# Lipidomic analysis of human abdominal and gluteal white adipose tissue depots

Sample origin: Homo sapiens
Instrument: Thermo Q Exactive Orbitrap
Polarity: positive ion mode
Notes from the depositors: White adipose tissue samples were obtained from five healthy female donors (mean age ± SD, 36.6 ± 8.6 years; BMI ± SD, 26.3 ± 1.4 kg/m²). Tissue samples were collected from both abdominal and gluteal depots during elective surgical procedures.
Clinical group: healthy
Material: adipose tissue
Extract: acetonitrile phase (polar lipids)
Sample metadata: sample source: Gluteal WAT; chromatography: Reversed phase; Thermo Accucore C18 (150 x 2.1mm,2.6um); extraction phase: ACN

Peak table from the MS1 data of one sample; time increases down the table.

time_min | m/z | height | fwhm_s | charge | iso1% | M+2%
8.15 | 558.4741 | 8.3e4 | 13 | - | - | -
8.15 | 802.5965 | 8.3e4 | 45 | - | - | -
8.15 | 568.4586 | 7.8e4 | 11 | - | - | -
8.15 | 572.4894 | 5.7e4 | 59 | - | - | -
8.15 | 526.3627 | 4.9e4 | 67 | - | - | -
8.15 | 353.2692 | 4.2e4 | 56 | - | - | -
8.15 | 554.4189 | 3.7e4 | 24 | - | - | -
8.19 | 355.2849 | 5.6e5 | 24 | 1 | 19 | -
8.19 | 599.5049 | 5.3e5 | 11 | - | - | -
8.19 | 929.5144 | 5.2e5 | 13 | 1 | 62 | -
8.19 | 881.5167 | 4.9e5 | 11 | 1 | 51 | -
8.19 | 859.5347 | 4.0e5 | 11 | - | - | -
8.19 | 530.4427 | 3.8e5 | 13 | 1 | 29 | -
8.19 | 686.1830 | 1.0e5 | 11 | - | - | -
8.19 | 328.2572 | 7.7e4 | 35 | - | - | -
8.19 | 644.4949 | 6.7e4 | 217 | - | - | -
8.19 | 516.3949 | 5.7e4 | 19 | - | - | -
8.19 | 641.3985 | 5.6e4 | 21 | - | - | -
8.19 | 911.6612 | 5.0e4 | 11 | - | - | -
8.19 | 252.9978 | 5.0e4 | 19 | - | - | -
8.19 | 376.2705 | 4.6e4 | 19 | - | - | -
8.19 | 683.3678 | 4.2e4 | 24 | - | - | -
8.19 | 271.1900 | 3.9e4 | 32 | - | - | -
8.24 | 762.5459 | 1.0e5 | 19 | - | - | -
8.24 | 834.5297 | 8.7e4 | 13 | 1 | 78 | -
8.24 | 562.5682 | 5.9e4 | 16 | - | - | -
8.28 | 371.1020 | 1.2e5 | 21 | - | - | -
8.28 | 766.5410 | 9.6e4 | 11 | - | - | -
8.28 | 355.0705 | 8.4e4 | 13 | - | - | -
8.28 | 453.3443 | 4.4e4 | 35 | - | - | -
8.28 | 431.2384 | 3.9e4 | 16 | - | - | -
8.32 | 734.4982 | 4.3e5 | 13 | 1 | 45 | -
8.32 | 878.5725 | 3.3e5 | 21 | 1 | 44 | -
8.32 | 467.3178 | 3.0e5 | 13 | 1 | 24 | -
8.32 | 462.3627 | 2.1e5 | 19 | - | - | -
8.32 | 302.1451 | 1.2e5 | 188 | - | - | -
8.32 | 445.3361 | 1.1e5 | 13 | - | - | -
8.32 | 601.5221 | 9.5e4 | 46 | - | - | -
8.32 | 654.2485 | 8.5e4 | 13 | - | - | -
8.37 | 784.5139 | 4.0e5 | 11 | 1 | 43 | -
8.37 | 811.5325 | 1.9e5 | 21 | - | - | -
8.37 | 852.5591 | 1.7e5 | 27 | - | - | -
8.37 | 497.3615 | 1.2e5 | 37 | - | - | -
8.37 | 408.9201 | 6.6e4 | 153 | - | - | -
8.37 | 520.4372 | 5.5e4 | 21 | - | - | -
8.37 | 475.3108 | 4.8e4 | 70 | - | - | -
8.41 | 765.5143 | 1.7e5 | 13 | - | - | -
8.41 | 776.5801 | 7.0e4 | 19 | - | - | -
8.41 | 389.5891 | 6.6e4 | 75 | - | - | -
8.41 | 479.2628 | 6.1e4 | 124 | - | - | -
8.41 | 424.2035 | 5.0e4 | 53 | - | - | -
8.41 | 255.1961 | 4.6e4 | 37 | - | - | -
8.46 | 726.5052 | 2.3e5 | 16 | 1 | 45 | -
8.46 | 776.5217 | 1.3e5 | 11 | - | - | -
8.46 | 475.3797 | 8.8e4 | 43 | - | - | -
8.46 | 342.3738 | 7.2e4 | 244 | - | - | -
8.46 | 265.1805 | 7.0e4 | 223 | - | - | -
8.46 | 561.3650 | 5.8e4 | 35 | - | - | -
8.46 | 390.3225 | 5.5e4 | 51 | - | - | -
8.46 | 507.1390 | 5.1e4 | 59 | - | - | -
8.50 | 576.4669 | 4.1e5 | 19 | 1 | 38 | -
8.50 | 810.5291 | 3.3e5 | 24 | - | - | -
8.50 | 569.3647 | 3.1e5 | 16 | 1 | 36 | -
8.50 | 802.5370 | 2.6e5 | 16 | - | - | -
8.50 | 546.4893 | 2.1e5 | 46 | 1 | 42 | -
8.50 | 742.5394 | 1.6e5 | 22 | 1 | 54 | -
8.50 | 252.2175 | 5.5e4 | 81 | - | - | -
8.50 | 349.0609 | 5.5e4 | 118 | - | - | -
8.50 | 287.1492 | 5.1e4 | 86 | - | - | -
8.55 | 569.3860 | 4.2e5 | 16 | 1 | 30 | -
8.55 | 782.4976 | 3.7e5 | 13 | 1 | 40 | -
8.55 | 978.8346 | 3.6e5 | 11 | 1 | 72 | -
8.55 | 971.7326 | 3.2e5 | 11 | 1 | 72 | -
8.55 | 999.7671 | 2.4e5 | 11 | - | - | -
8.55 | 791.5298 | 2.0e5 | 16 | - | - | -
8.55 | 804.4772 | 1.5e5 | 13 | - | - | -
8.55 | 856.5865 | 1.3e5 | 16 | 1 | 70 | -
8.55 | 585.3598 | 9.9e4 | 11 | - | - | -
8.55 | 592.4618 | 9.6e4 | 13 | - | - | -
8.55 | 336.1294 | 9.0e4 | 233 | - | - | -
8.55 | 859.5170 | 8.7e4 | 11 | - | - | -
8.55 | 821.5108 | 6.4e4 | 16 | - | - | -
8.55 | 575.5048 | 5.9e4 | 29 | - | - | -
8.55 | 558.8585 | 5.4e4 | 62 | - | - | -
8.55 | 726.0237 | 5.2e4 | 16 | - | - | -
8.55 | 260.1578 | 5.0e4 | 73 | - | - | -
8.55 | 616.4606 | 4.8e4 | 46 | - | - | -
8.55 | 584.3811 | 4.6e4 | 27 | - | - | -
8.59 | 564.4304 | 2.6e5 | 16 | 1 | 27 | -
8.59 | 526.3621 | 6.9e4 | 33 | - | - | -
8.59 | 385.1547 | 6.4e4 | 124 | - | - | -
8.59 | 308.2802 | 5.8e4 | 198 | - | - | -
8.59 | 295.2125 | 5.7e4 | 167 | - | - | -
8.64 | 904.5894 | 2.1e5 | 14 | - | - | -
8.64 | 270.2150 | 5.4e4 | 137 | - | - | -
8.64 | 306.2431 | 4.4e4 | 33 | - | - | -
8.68 | 299.1108 | 1.6e5 | 298 | - | - | -
8.68 | 820.5102 | 9.2e4 | 24 | - | - | -
8.68 | 615.4886 | 5.9e4 | 126 | - | - | -
8.68 | 802.5950 | 5.4e4 | 24 | - | - | -
8.68 | 411.1197 | 5.0e4 | 11 | - | - | -
8.73 | 828.5527 | 4.4e5 | 22 | 1 | 54 | -
8.73 | 792.5781 | 4.2e5 | 19 | 1 | 52 | -
8.73 | 339.2898 | 2.9e5 | 19 | - | - | -
8.73 | 425.2158 | 1.7e5 | 244 | - | - | -
8.73 | 775.5504 | 1.4e5 | 22 | - | - | -
8.73 | 797.5317 | 1.4e5 | 22 | - | - | -
8.73 | 846.5243 | 1.3e5 | 19 | - | - | -
8.73 | 874.5566 | 7.9e4 | 14 | - | - | -
8.73 | 659.5156 | 6.9e4 | 14 | - | - | -
8.73 | 819.5141 | 6.6e4 | 16 | - | - | -
8.73 | 453.3990 | 5.4e4 | 83 | - | - | -
8.73 | 647.3845 | 5.4e4 | 41 | - | - | -
8.77 | 808.5158 | 2.1e5 | 33 | 1 | 48 | -
8.77 | 494.5670 | 2.0e5 | 19 | 1 | 44 | -
8.77 | 756.4841 | 1.3e5 | 16 | - | - | -
8.77 | 756.6125 | 6.7e4 | 14 | - | - | -
8.77 | 530.4418 | 6.7e4 | 24 | - | - | -
8.77 | 513.4199 | 6.5e4 | 196 | - | - | -
8.77 | 283.2270 | 4.8e4 | 38 | - | - | -
8.82 | 698.5003 | 1.2e5 | 14 | - | - | -
8.82 | 830.4939 | 1.2e5 | 22 | - | - | -
8.82 | 704.0100 | 6.7e4 | 38 | - | - | -
8.86 | 583.8804 | 2.3e5 | 283 | - | - | -
8.86 | 727.5778 | 1.5e5 | 22 | - | - | -
8.86 | 538.5572 | 7.1e4 | 11 | - | - | -
8.91 | 409.3112 | 1.6e5 | 11 | - | - | -
8.91 | 481.4740 | 1.1e5 | 22 | - | - | -
8.91 | 511.3777 | 6.8e4 | 13 | - | - | -
8.91 | 257.1369 | 6.2e4 | 198 | - | - | -
8.91 | 651.3364 | 5.8e4 | 54 | - | - | -
8.91 | 358.1512 | 4.7e4 | 27 | - | - | -
8.95 | 802.5373 | 3.6e5 | 16 | 1 | 61 | -
8.95 | 317.1157 | 7.0e4 | 196 | - | - | -
8.95 | 798.5328 | 6.9e4 | 22 | - | - | -
8.95 | 274.2745 | 4.4e4 | 24 | - | - | -
9.00 | 417.3468 | 7.3e4 | 118 | - | - | -
9.00 | 715.5116 | 6.5e4 | 11 | - | - | -
9.00 | 770.8519 | 6.1e4 | 24 | - | - | -
9.00 | 337.2357 | 5.4e4 | 159 | - | - | -
9.00 | 719.8557 | 5.2e4 | 24 | - | - | -
9.00 | 755.5437 | 4.9e4 | 19 | - | - | -
9.00 | 301.9008 | 4.7e4 | 30 | - | - | -
9.04 | 423.1999 | 2.4e5 | 156 | 1 | 25 | -
9.04 | 294.9396 | 1.6e5 | 313 | - | - | -
9.04 | 738.5449 | 1.2e5 | 19 | - | - | -
9.04 | 872.5400 | 7.1e4 | 19 | - | - | -
9.04 | 628.4987 | 6.6e4 | 180 | - | - | -
9.04 | 412.8540 | 5.6e4 | 62 | - | - | -
9.04 | 505.8927 | 5.2e4 | 19 | - | - | -
9.09 | 688.5272 | 1.1e5 | 35 | - | - | -
9.09 | 354.8953 | 8.5e4 | 222 | - | - | -
9.09 | 261.0929 | 6.1e4 | 113 | - | - | -
9.09 | 256.9626 | 5.6e4 | 156 | - | - | -
9.09 | 431.9184 | 4.9e4 | 35 | - | - | -
9.13 | 790.5378 | 1.2e5 | 16 | - | - | -
9.13 | 721.5866 | 9.5e4 | 13 | - | - | -
9.13 | 640.8351 | 5.7e4 | 24 | - | - | -
9.13 | 561.1109 | 5.0e4 | 30 | - | - | -
9.13 | 656.5842 | 5.0e4 | 19 | - | - | -
9.18 | 924.2716 | 5.7e5 | 8 | 1 | 80 | 71
9.18 | 794.5701 | 3.5e5 | 27 | 1 | 50 | -
9.18 | 566.8902 | 2.3e5 | 254 | - | - | -
9.18 | 774.5281 | 1.8e5 | 11 | - | - | -
9.18 | 765.5286 | 1.2e5 | 30 | - | - | -
9.18 | 624.8488 | 1.1e5 | 273 | - | - | -
9.18 | 628.5528 | 7.8e4 | 339 | - | - | -
9.18 | 439.8168 | 5.5e4 | 24 | - | - | -
9.18 | 389.5889 | 5.3e4 | 30 | - | - | -
9.18 | 760.8223 | 4.7e4 | 33 | - | - | -
9.22 | 335.1260 | 4.2e5 | 233 | - | - | -
9.22 | 738.5090 | 2.5e5 | 11 | - | - | -
9.22 | 459.3840 | 1.1e5 | 19 | - | - | -
9.22 | 270.9783 | 1.0e5 | 321 | - | - | -
9.22 | 692.8366 | 8.6e4 | 190 | - | - | -
9.22 | 378.9012 | 6.1e4 | 46 | - | - | -
9.22 | 285.2431 | 5.2e4 | 148 | - | - | -
9.22 | 268.1994 | 5.1e4 | 27 | - | - | -
9.27 | 880.5923 | 4.7e5 | 11 | 1 | 51 | -
9.27 | 715.5764 | 3.2e5 | 24 | 1 | 35 | -
9.27 | 858.5271 | 2.5e5 | 13 | 1 | 65 | -
9.31 | 786.6017 | 7.1e4 | 30 | - | - | -
9.36 | 1024.6794 | 4.6e5 | 13 | - | - | -
9.36 | 714.5445 | 4.2e5 | 29 | 1 | 41 | -
9.36 | 858.6016 | 3.8e5 | 13 | 1 | 46 | 22
9.36 | 719.5713 | 2.2e5 | 13 | 1 | 48 | -
9.36 | 533.4189 | 1.8e5 | 11 | - | - | -
9.36 | 338.3421 | 6.6e4 | 27 | - | - | -
9.36 | 461.8303 | 6.4e4 | 212 | - | - | -
9.36 | 300.2175 | 5.9e4 | 32 | - | - | -
9.36 | 494.3540 | 5.6e4 | 24 | - | - | -
9.36 | 298.2461 | 5.3e4 | 32 | - | - | -
9.40 | 740.5231 | 3.8e5 | 24 | - | - | -
9.40 | 854.5709 | 3.0e5 | 16 | 1 | 50 | -
9.40 | 1067.5051 | 2.8e5 | 11 | - | - | -
9.40 | 640.5884 | 2.8e5 | 16 | 1 | 40 | -
9.40 | 266.1730 | 2.3e5 | 32 | - | - | -
9.40 | 1016.5072 | 2.0e5 | 11 | - | - | -
9.40 | 989.4882 | 1.9e5 | 11 | - | - | -
9.40 | 955.7579 | 1.9e5 | 46 | - | - | -
9.40 | 610.5780 | 1.8e5 | 16 | - | - | -
9.40 | 925.5177 | 1.8e5 | 11 | - | - | -
9.40 | 341.3057 | 1.5e5 | 1740 | - | - | -
9.40 | 1051.4807 | 1.4e5 | 11 | - | - | -
9.40 | 1135.4922 | 1.4e5 | 11 | - | - | -
9.40 | 659.2882 | 1.1e5 | 38 | - | - | -
9.40 | 261.1119 | 8.2e4 | 239 | - | - | -
9.40 | 594.4868 | 8.1e4 | 16 | - | - | -
9.40 | 850.7868 | 7.6e4 | 111 | - | - | -
9.40 | 411.1727 | 7.1e4 | 51 | - | - | -
9.40 | 509.3258 | 6.8e4 | 22 | - | - | -
9.40 | 453.3988 | 6.7e4 | 29 | - | - | -
9.40 | 287.1492 | 5.9e4 | 19 | - | - | -
9.40 | 353.2690 | 5.7e4 | 40 | - | - | -
9.45 | 558.4736 | 4.7e5 | 16 | 1 | 35 | -
9.45 | 383.3160 | 3.0e5 | 16 | - | - | -
9.45 | 714.5080 | 1.9e5 | 16 | - | - | -
9.45 | 586.5054 | 1.3e5 | 13 | - | - | -
9.45 | 674.4128 | 9.6e4 | 246 | - | - | -
9.45 | 288.2540 | 8.7e4 | 364 | - | - | -
9.45 | 273.1854 | 7.4e4 | 199 | - | - | -
9.45 | 265.2168 | 6.5e4 | 220 | - | - | -
9.49 | 433.3684 | 5.6e5 | 16 | 1 | 30 | -
9.49 | 415.3578 | 3.6e5 | 14 | - | - | -
9.49 | 585.3565 | 3.3e5 | 11 | - | - | -
9.49 | 577.5200 | 2.0e5 | 16 | - | - | -
9.49 | 304.1550 | 7.7e4 | 244 | - | - | -
9.49 | 370.1293 | 7.2e4 | 223 | - | - | -
9.49 | 371.1018 | 7.0e4 | 14 | - | - | -
9.49 | 269.2481 | 6.8e4 | 369 | - | - | -
9.49 | 363.3112 | 6.0e4 | 193 | - | - | -
9.54 | 786.5432 | 4.3e5 | 24 | 1 | 50 | -
9.54 | 806.4934 | 4.2e5 | 16 | 1 | 40 | -
9.54 | 828.4753 | 1.8e5 | 11 | - | - | -
9.54 | 554.4793 | 1.1e5 | 14 | - | - | -
9.54 | 328.2487 | 6.3e4 | 254 | - | - | -
9.58 | 856.5086 | 3.9e5 | 14 | - | - | -
9.58 | 717.5618 | 1.4e5 | 22 | - | - | -
9.58 | 422.8824 | 7.4e4 | 11 | - | - | -
9.58 | 590.5994 | 7.3e4 | 11 | - | - | -
9.58 | 251.0007 | 6.8e4 | 186 | - | - | -
9.63 | 860.5421 | 2.9e5 | 13 | - | - | -
9.63 | 314.1475 | 9.8e4 | 297 | - | - | -
9.63 | 505.8646 | 7.4e4 | 11 | - | - | -
9.63 | 317.8859 | 7.0e4 | 11 | - | - | -
9.63 | 702.8649 | 6.4e4 | 11 | - | - | -
9.67 | 445.3683 | 2.3e5 | 13 | - | - | -
9.67 | 1125.7109 | 1.6e5 | 22 | 1 | 88 | -
9.67 | 670.4584 | 1.2e5 | 11 | - | - | -
9.67 | 675.4141 | 1.0e5 | 11 | - | - | -
9.72 | 691.5748 | 2.6e5 | 14 | - | - | -
9.72 | 915.5443 | 2.4e5 | 13 | - | - | -
9.72 | 1120.7563 | 1.8e5 | 22 | 1 | 62 | -
9.72 | 775.5483 | 1.3e5 | 16 | - | - | -
9.76 | 854.4887 | 3.2e5 | 19 | 1 | 54 | -
9.76 | 814.5695 | 2.8e5 | 11 | - | - | -
9.76 | 863.5126 | 2.0e5 | 11 | - | - | -
9.76 | 723.5441 | 1.4e5 | 11 | - | - | -
9.76 | 571.4617 | 1.2e5 | 94 | - | - | -
9.81 | 769.0539 | 5.5e5 | 11 | - | - | -
9.81 | 755.0374 | 5.3e5 | 13 | - | - | -
9.81 | 754.0587 | 5.1e5 | 24 | 1 | 29 | -
9.81 | 861.5322 | 5.0e5 | 16 | 1 | 35 | -
9.81 | 817.5588 | 4.3e5 | 11 | 2 | 130 | -
9.81 | 603.5355 | 3.7e5 | 13 | - | - | -
9.81 | 940.5271 | 3.7e5 | 13 | 1 | 55 | -
9.81 | 727.0390 | 3.3e5 | 11 | - | - | -
9.81 | 739.5977 | 3.0e5 | 13 | - | - | -
9.81 | 812.4929 | 2.5e5 | 13 | - | - | -
9.81 | 813.4972 | 2.1e5 | 19 | - | - | -
9.81 | 851.5050 | 1.9e5 | 13 | - | - | -
9.81 | 922.4804 | 1.9e5 | 35 | - | - | -
9.81 | 744.0466 | 1.4e5 | 13 | - | - | -
9.81 | 502.3750 | 1.1e5 | 233 | - | - | -
9.81 | 285.2066 | 8.3e4 | 382 | - | - | -
9.85 | 510.4890 | 4.4e5 | 11 | - | - | -
9.85 | 532.4713 | 2.8e5 | 11 | - | - | -
9.85 | 929.5199 | 2.1e5 | 13 | - | - | -
9.85 | 845.5052 | 1.6e5 | 16 | - | - | -
9.85 | 281.2481 | 1.4e5 | 616 | - | - | -
9.85 | 828.6159 | 1.3e5 | 13 | - | - | -
9.85 | 268.2122 | 1.2e5 | 65 | - | - | -
9.90 | 856.5828 | 4.7e5 | 19 | 1 | 61 | -
9.90 | 629.5527 | 1.4e5 | 54 | - | - | -
9.94 | 385.3468 | 5.7e5 | 13 | 1 | 37 | -
9.94 | 769.5940 | 5.0e5 | 24 | 1 | 30 | -
9.94 | 518.4938 | 3.7e5 | 11 | - | - | -
9.94 | 890.5271 | 2.2e5 | 22 | - | - | -
9.94 | 779.5785 | 2.0e5 | 32 | - | - | -
9.94 | 819.0697 | 2.0e5 | 19 | - | - | -
9.94 | 257.1902 | 1.1e5 | 54 | - | - | -
9.99 | 891.5460 | 5.2e5 | 14 | 1 | 50 | -
9.99 | 768.0465 | 4.8e5 | 27 | - | - | -
9.99 | 824.5440 | 3.1e5 | 16 | - | - | -
9.99 | 813.5627 | 3.0e5 | 11 | - | - | -
9.99 | 942.5443 | 2.8e5 | 22 | - | - | -
9.99 | 801.5404 | 1.3e5 | 13 | - | - | -
10.03 | 784.4876 | 4.0e5 | 22 | - | - | -
10.03 | 780.4926 | 3.8e5 | 11 | - | - | -
10.03 | 1172.3390 | 3.8e5 | 8 | 2 | 90 | -
10.03 | 840.5127 | 3.7e5 | 30 | 1 | 44 | -
10.03 | 984.5147 | 3.4e5 | 22 | 1 | 43 | -
10.03 | 815.0453 | 3.3e5 | 8 | - | - | -
10.03 | 878.5220 | 3.3e5 | 22 | 1 | 30 | -
10.03 | 771.0661 | 2.9e5 | 11 | - | - | -
10.03 | 757.0542 | 2.3e5 | 22 | - | - | -
10.03 | 742.0629 | 2.1e5 | 22 | - | - | -
10.03 | 849.0387 | 1.4e5 | 11 | - | - | -
10.03 | 363.2282 | 1.3e5 | 54 | - | - | -
10.03 | 674.4120 | 1.3e5 | 72 | - | - | -
10.03 | 363.2930 | 1.1e5 | 38 | - | - | -
10.03 | 411.1727 | 8.3e4 | 43 | - | - | -
10.08 | 758.6836 | 5.6e5 | 13 | - | - | -
10.08 | 710.5142 | 4.4e5 | 14 | - | - | -
10.08 | 759.6313 | 4.2e5 | 19 | - | - | -
10.08 | 758.4384 | 3.8e5 | 11 | - | - | -
10.08 | 858.5224 | 3.7e5 | 13 | - | - | -
10.08 | 900.5037 | 2.9e5 | 19 | 1 | 65 | -
10.08 | 1159.3341 | 2.2e5 | 16 | - | - | -
10.08 | 1052.5017 | 2.0e5 | 13 | - | - | -
10.08 | 933.5176 | 1.8e5 | 13 | - | - | -
10.08 | 469.3936 | 1.1e5 | 132 | - | - | -
10.08 | 313.2378 | 1.0e5 | 410 | - | - | -
10.12 | 776.5427 | 5.1e5 | 16 | 1 | 51 | -
10.12 | 522.5983 | 3.8e5 | 24 | 1 | 52 | -
10.12 | 758.7036 | 2.7e5 | 16 | - | - | -
10.12 | 842.5239 | 1.5e5 | 27 | - | - | -
10.12 | 974.4851 | 1.5e5 | 19 | - | - | -
10.12 | 906.5022 | 1.4e5 | 13 | - | - | -
10.12 | 956.7598 | 1.4e5 | 43 | - | - | -
10.17 | 1000.2871 | 3.7e5 | 8 | - | - | -
10.17 | 999.2922 | 3.6e5 | 8 | - | - | -
10.17 | 923.4889 | 1.6e5 | 27 | - | - | -
10.17 | 757.5958 | 1.6e5 | 11 | - | - | -
10.17 | 497.4574 | 1.3e5 | 38 | - | - | -
10.17 | 454.2928 | 1.1e5 | 38 | - | - | -
10.17 | 304.1545 | 1.1e5 | 33 | - | - | -
10.21 | 700.5746 | 3.2e5 | 11 | - | - | -
10.21 | 519.4395 | 2.5e5 | 41 | - | - | -
10.21 | 339.2895 | 7.8e4 | 24 | - | - | -
10.26 | 736.5305 | 2.3e5 | 35 | 1 | 41 | -
10.26 | 300.8958 | 1.8e5 | 38 | - | - | -
10.26 | 447.9046 | 1.7e5 | 35 | - | - | -
10.26 | 566.8897 | 1.4e5 | 32 | - | - | -
10.26 | 469.3297 | 1.3e5 | 56 | - | - | -
10.26 | 537.3564 | 1.3e5 | 43 | - | - | -
10.26 | 351.0997 | 1.1e5 | 41 | - | - | -
10.26 | 464.3741 | 9.8e4 | 27 | - | - | -
10.26 | 436.8712 | 8.4e4 | 27 | - | - | -
10.26 | 773.5491 | 7.8e4 | 19 | - | - | -
10.30 | 764.5207 | 5.6e5 | 16 | 1 | 44 | -
10.30 | 730.5750 | 4.5e5 | 14 | 1 | 49 | -
10.30 | 785.6644 | 2.1e5 | 21 | - | - | -
10.30 | 786.5014 | 1.5e5 | 24 | - | - | -
10.35 | 822.5999 | 5.2e5 | 22 | 1 | 45 | -
10.35 | 778.0746 | 4.0e5 | 13 | - | - | -
10.35 | 882.5601 | 2.8e5 | 16 | 1 | 43 | -
10.35 | 760.4884 | 2.5e5 | 16 | - | - | -
10.35 | 514.4841 | 1.3e5 | 32 | - | - | -
10.35 | 886.6309 | 1.2e5 | 16 | - | - | -
10.35 | 900.5679 | 1.0e5 | 19 | - | - | -
10.35 | 785.6481 | 1.0e5 | 19 | - | - | -
10.35 | 270.9780 | 1.0e5 | 32 | - | - | -
10.35 | 375.3226 | 9.3e4 | 27 | - | - | -
10.39 | 776.0985 | 4.9e5 | 11 | - | - | -
10.39 | 860.5718 | 4.5e5 | 13 | 1 | 55 | -
10.39 | 911.5700 | 3.6e5 | 19 | 1 | 50 | -
10.39 | 798.0650 | 3.3e5 | 11 | 1 | 37 | -
10.39 | 785.0567 | 2.3e5 | 11 | - | - | -
10.39 | 531.4874 | 2.0e5 | 11 | - | - | -
10.39 | 767.0800 | 1.5e5 | 11 | - | - | -
10.39 | 388.2548 | 1.2e5 | 14 | - | - | -
10.44 | 862.5576 | 3.9e5 | 13 | 1 | 50 | -
10.44 | 751.6037 | 2.7e5 | 16 | - | - | -
10.44 | 753.5237 | 2.4e5 | 16 | - | - | -
10.44 | 924.5311 | 1.8e5 | 11 | 1 | 69 | -
10.44 | 764.6047 | 1.7e5 | 11 | - | - | -
10.44 | 432.2813 | 1.3e5 | 30 | - | - | -
10.44 | 628.5531 | 1.3e5 | 86 | - | - | -
10.44 | 385.2100 | 1.3e5 | 38 | - | - | -
10.44 | 275.2584 | 1.2e5 | 56 | - | - | -
10.44 | 285.2065 | 1.1e5 | 80 | - | - | -
10.44 | 333.3003 | 1.0e5 | 19 | - | - | -
10.44 | 846.5167 | 9.9e4 | 11 | - | - | -
10.48 | 802.5610 | 2.3e5 | 16 | - | - | -
10.48 | 531.4422 | 1.2e5 | 24 | - | - | -
10.48 | 259.1329 | 9.5e4 | 24 | - | - | -
10.48 | 356.9099 | 8.3e4 | 16 | - | - | -
10.53 | 473.3999 | 4.5e5 | 16 | - | - | -
10.53 | 818.5684 | 4.5e5 | 13 | 1 | 52 | -
10.53 | 521.3823 | 4.4e5 | 38 | 1 | 37 | -
10.53 | 379.9172 | 1.4e5 | 30 | - | - | -
10.53 | 571.4303 | 1.4e5 | 67 | - | - | -
10.53 | 294.2409 | 1.3e5 | 32 | - | - | -
10.53 | 515.8929 | 1.0e5 | 11 | - | - | -
10.53 | 442.3017 | 9.7e4 | 30 | - | - | -
10.57 | 524.5050 | 3.3e5 | 8 | - | - | -
10.57 | 546.4873 | 3.0e5 | 11 | - | - | -
10.57 | 368.8833 | 1.4e5 | 75 | - | - | -
10.57 | 556.5315 | 1.2e5 | 11 | 3 | 87 | -
